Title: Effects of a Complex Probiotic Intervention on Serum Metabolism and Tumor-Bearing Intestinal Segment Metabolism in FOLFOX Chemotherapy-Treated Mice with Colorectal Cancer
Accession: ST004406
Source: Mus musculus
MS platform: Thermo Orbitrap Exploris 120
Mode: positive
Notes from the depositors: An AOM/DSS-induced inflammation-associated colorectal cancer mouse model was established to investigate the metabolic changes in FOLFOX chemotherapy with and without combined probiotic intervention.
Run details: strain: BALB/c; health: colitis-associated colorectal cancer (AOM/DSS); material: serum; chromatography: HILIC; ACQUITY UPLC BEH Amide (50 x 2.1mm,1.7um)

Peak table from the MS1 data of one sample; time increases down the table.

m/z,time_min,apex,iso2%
189.894,0.61,6.8e5,-
84.173,0.61,5.7e5,-
87.398,0.62,2.3e6,-
761.512,0.62,1.9e6,-
86.728,0.62,1.9e6,-
822.603,0.62,1.4e6,-
766.534,0.62,1.4e6,-
189.767,0.62,1.4e6,-
84.062,0.62,1.3e6,-
716.557,0.62,1.1e6,-
764.523,0.62,1.1e6,-
565.361,0.62,1.0e6,-
190.018,0.62,8.8e5,-
700.525,0.63,2.3e6,-
702.537,0.63,2.3e6,-
608.386,0.63,1.1e6,-
81.842,0.63,8.9e5,-
757.593,0.63,8.3e5,-
81.395,0.63,6.5e5,-
652.408,0.64,9.4e5,-
740.519,0.64,9.2e5,-
778.047,0.64,8.9e5,-
84.734,0.64,7.1e5,-
398.761,0.66,1.2e6,-
733.594,0.66,9.0e5,-
279.159,0.66,5.6e5,-
429.784,0.66,4.4e5,-
718.537,0.67,1.8e6,-
111.055,0.67,1.1e6,-
780.588,0.67,9.5e5,-
1148.842,0.67,9.2e5,-
789.541,0.67,7.4e5,-
838.631,0.67,7.1e5,-
820.584,0.67,4.9e5,-
412.777,0.67,4.0e5,-
497.235,0.67,3.7e5,-
716.523,0.68,2.0e6,-
266.186,0.68,1.8e6,-
772.525,0.68,8.2e5,-
824.614,0.68,6.6e5,-
795.570,0.68,6.4e5,-
823.601,0.68,6.3e5,-
529.529,0.68,5.7e5,-
844.529,0.68,4.8e5,-
366.336,0.68,3.9e5,-
168.065,0.68,3.8e5,-
799.671,0.68,3.7e5,-
696.439,0.68,3.7e5,-
570.458,0.68,3.5e5,-
100.029,0.68,3.3e5,-
309.109,0.68,3.0e5,-
78.175,0.68,2.3e5,-
88.615,0.68,2.2e5,-
836.548,0.69,1.5e6,-
150.058,0.69,1.2e6,-
838.558,0.69,1.0e6,-
701.562,0.69,4.4e5,-
344.228,0.69,4.1e5,-
689.559,0.69,3.6e5,-
1174.355,0.69,3.1e5,-
150.055,0.69,3.0e5,-
829.558,0.69,2.4e5,-
782.057,0.69,2.3e5,-
338.342,0.69,1.7e5,-
345.135,0.69,1.4e5,-
279.083,0.70,9.2e5,-
99.055,0.70,6.0e5,-
827.603,0.70,5.3e5,-
848.557,0.70,4.9e5,-
864.572,0.70,4.8e5,-
242.284,0.70,3.5e5,-
870.652,0.70,3.2e5,-
174.074,0.70,3.2e5,-
815.564,0.70,2.4e5,-
627.534,0.70,2.4e5,-
159.008,0.70,1.6e5,-
279.093,0.70,1.6e5,-
802.593,0.71,2.0e6,-
274.274,0.71,8.0e5,-
902.576,0.71,6.4e5,-
866.626,0.71,5.7e5,-
252.126,0.71,3.8e5,-
97.076,0.71,2.9e5,-
244.263,0.71,2.9e5,-
796.076,0.71,2.5e5,-
846.542,0.71,2.4e5,-
249.185,0.71,1.9e5,-
86.060,0.72,2.1e6,-
842.626,0.72,6.3e5,-
122.081,0.72,6.1e5,-
881.504,0.72,3.6e5,-
793.554,0.72,3.3e5,-
113.071,0.72,3.0e5,-
104.107,0.72,2.8e5,-
135.044,0.72,2.4e5,-
401.262,0.72,2.3e5,-
379.249,0.72,2.2e5,-
421.259,0.72,1.9e5,-
143.034,0.72,1.8e5,-
845.531,0.72,1.6e5,-
